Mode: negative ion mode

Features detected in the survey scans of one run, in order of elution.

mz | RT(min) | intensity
593.156 | 12.31 | 1.0e1
174.865 | 12.33 | 1.5e1
102.933 | 12.33 | 1.4e1
125.932 | 12.35 | 5.1e0
248.943 | 12.35 | 4.1e0
112.986 | 12.36 | 1.6e1
104.929 | 12.36 | 6.1e0
113.926 | 12.36 | 5.1e0
311.164 | 12.40 | 5.1e0
340.856 | 12.43 | 1.1e1
134.891 | 12.45 | 6.1e0
146.898 | 12.46 | 1.0e1
144.927 | 12.48 | 1.3e1
118.929 | 12.48 | 5.1e0
113.929 | 12.50 | 8.1e0
713.170 | 12.50 | 6.5e0
174.867 | 12.53 | 1.6e1
125.930 | 12.53 | 1.1e1
187.892 | 12.57 | 9.1e0
129.930 | 12.57 | 8.4e0
114.933 | 12.60 | 9.4e0
270.866 | 12.60 | 7.1e0
429.802 | 12.62 | 7.1e0
102.937 | 12.65 | 1.3e1
713.157 | 12.67 | 6.1e0
129.932 | 12.67 | 6.1e0
192.931 | 12.70 | 6.1e0
368.979 | 12.74 | 5.7e0
494.768 | 12.74 | 3.0e0
146.924 | 12.75 | 1.1e1
143.902 | 12.77 | 1.1e1
309.171 | 12.77 | 9.1e0
637.142 | 12.77 | 8.1e0
118.927 | 12.77 | 8.1e0
137.007 | 12.79 | 1.5e1
145.899 | 12.79 | 1.0e1
187.886 | 12.79 | 5.1e0
564.721 | 12.82 | 6.1e0
134.894 | 12.84 | 7.3e0
192.891 | 12.84 | 5.1e0
127.929 | 12.86 | 9.1e0
190.889 | 12.86 | 8.8e0
113.930 | 12.87 | 6.1e0
148.917 | 12.89 | 9.2e0
125.928 | 12.89 | 6.1e0
925.207 | 12.91 | 7.4e0
182.985 | 12.92 | 5.1e0
142.899 | 12.94 | 6.1e0
486.277 | 12.96 | 1.2e1
309.178 | 12.96 | 1.1e1
112.988 | 12.97 | 1.6e1
114.935 | 12.99 | 1.0e1
101.932 | 12.99 | 9.1e0
102.951 | 12.99 | 7.5e0
154.945 | 12.99 | 5.1e0
146.896 | 13.01 | 1.2e1
713.189 | 13.01 | 1.1e1
143.900 | 13.04 | 1.2e1
297.240 | 13.04 | 6.8e0
161.894 | 13.06 | 1.5e1
1905.433 | 13.08 | 3.0e0
118.932 | 13.09 | 6.1e0
192.925 | 13.09 | 6.1e0
137.007 | 13.11 | 1.3e1
113.928 | 13.14 | 9.1e0
344.858 | 13.16 | 1.1e1
637.152 | 13.18 | 8.1e0
114.932 | 13.18 | 7.1e0
490.773 | 13.20 | 7.4e0
1094.401 | 13.25 | 6.1e0
145.933 | 13.25 | 5.1e0
125.930 | 13.26 | 6.1e0
154.943 | 13.28 | 5.1e0
299.252 | 13.30 | 1.0e1
114.936 | 13.31 | 8.1e0
156.897 | 13.33 | 1.6e1
158.895 | 13.33 | 1.4e1
146.895 | 13.33 | 1.4e1
342.861 | 13.33 | 1.3e1
118.930 | 13.37 | 8.0e0
269.205 | 13.37 | 4.1e0
101.932 | 13.38 | 7.1e0
174.867 | 13.42 | 1.3e1
125.932 | 13.42 | 6.7e0
161.898 | 13.43 | 1.6e1
146.901 | 13.43 | 1.2e1
265.153 | 13.43 | 7.1e0
190.889 | 13.43 | 5.1e0
1464.576 | 13.47 | 3.0e0
158.894 | 13.48 | 1.2e1
174.862 | 13.48 | 1.2e1
297.246 | 13.48 | 8.1e0
142.899 | 13.50 | 6.1e0
178.883 | 13.50 | 4.8e0
260.829 | 13.50 | 4.1e0
714.187 | 13.52 | 1.0e1
140.900 | 13.52 | 1.0e1
136.892 | 13.52 | 7.1e0
101.937 | 13.54 | 8.1e0
102.935 | 13.55 | 1.4e1
161.891 | 13.55 | 1.1e1
381.238 | 13.60 | 1.2e1
129.927 | 13.60 | 6.3e0
925.242 | 13.62 | 1.2e1
127.928 | 13.67 | 1.3e1
142.899 | 13.67 | 6.1e0
293.187 | 13.67 | 4.1e0
192.926 | 13.69 | 4.2e0
429.791 | 13.69 | 4.1e0
134.894 | 13.71 | 1.0e1
158.891 | 13.72 | 1.3e1
309.177 | 13.72 | 1.0e1
381.225 | 13.72 | 8.1e0
101.928 | 13.74 | 5.1e0
190.891 | 13.74 | 5.1e0
164.896 | 13.77 | 1.4e1
293.176 | 13.79 | 6.1e0
125.929 | 13.81 | 1.0e1
192.936 | 13.81 | 6.1e0
297.234 | 13.81 | 6.1e0
140.900 | 13.81 | 6.1e0
637.164 | 13.82 | 8.1e0
156.895 | 13.84 | 1.7e1
194.918 | 13.84 | 5.1e0
262.816 | 13.86 | 5.1e0
161.895 | 13.88 | 1.1e1
174.860 | 13.88 | 1.0e1
154.948 | 13.91 | 6.2e0
118.921 | 13.93 | 6.1e0
381.230 | 13.96 | 8.1e0
104.928 | 13.96 | 4.1e0
102.938 | 13.98 | 1.0e1
325.190 | 13.98 | 4.1e0
768.582 | 14.01 | 4.1e0
176.862 | 14.03 | 7.6e0
113.930 | 14.03 | 7.1e0
653.273 | 14.05 | 1.4e1
1918.568 | 14.06 | 3.0e0
118.929 | 14.11 | 6.1e0
164.892 | 14.13 | 1.1e1
174.866 | 14.16 | 1.1e1
102.933 | 14.16 | 1.1e1
154.944 | 14.16 | 5.1e0
169.881 | 14.16 | 4.1e0
926.245 | 14.18 | 1.5e1
113.924 | 14.22 | 7.1e0
297.244 | 14.25 | 8.1e0
182.983 | 14.27 | 6.1e0
485.282 | 14.30 | 1.3e1
146.900 | 14.30 | 8.6e0
164.900 | 14.37 | 9.1e0
136.891 | 14.37 | 5.1e0
127.932 | 14.39 | 9.1e0
101.933 | 14.44 | 1.4e1
637.159 | 14.44 | 9.1e0
159.894 | 14.47 | 1.4e1
200.855 | 14.52 | 7.1e0
182.989 | 14.54 | 1.0e1
102.938 | 14.56 | 6.6e0
164.893 | 14.57 | 1.4e1
140.898 | 14.62 | 6.1e0
1966.346 | 14.68 | 5.1e0
174.860 | 14.69 | 1.2e1
134.892 | 14.74 | 1.0e1
101.933 | 14.76 | 9.1e0
593.167 | 14.76 | 7.0e0
714.182 | 14.79 | 1.3e1
125.931 | 14.81 | 1.4e1
140.898 | 14.83 | 5.1e0
154.946 | 14.86 | 8.1e0
127.929 | 14.91 | 7.1e0
368.984 | 14.95 | 6.6e0
160.893 | 14.96 | 1.4e1
101.934 | 14.98 | 1.6e1
174.864 | 15.02 | 1.2e1
118.927 | 15.05 | 1.3e1
123.902 | 15.05 | 8.1e0
297.241 | 15.07 | 8.9e0
125.928 | 15.10 | 1.1e1
927.217 | 15.12 | 1.1e1
136.896 | 15.13 | 7.1e0
101.934 | 15.15 | 1.4e1
158.892 | 15.17 | 1.4e1
397.226 | 15.17 | 9.1e0
161.892 | 15.19 | 1.6e1
240.874 | 15.19 | 1.4e1
164.896 | 15.19 | 1.2e1
199.849 | 15.19 | 1.2e1
259.820 | 15.20 | 1.0e1
174.861 | 15.29 | 1.0e1
146.897 | 15.30 | 1.2e1
789.225 | 15.32 | 1.6e1
240.868 | 15.34 | 1.3e1
144.922 | 15.36 | 1.3e1
144.893 | 15.37 | 1.2e1
947.204 | 15.39 | 1.2e1
154.946 | 15.39 | 1.0e1
156.894 | 15.42 | 1.4e1
102.936 | 15.42 | 1.1e1
101.932 | 15.47 | 1.5e1
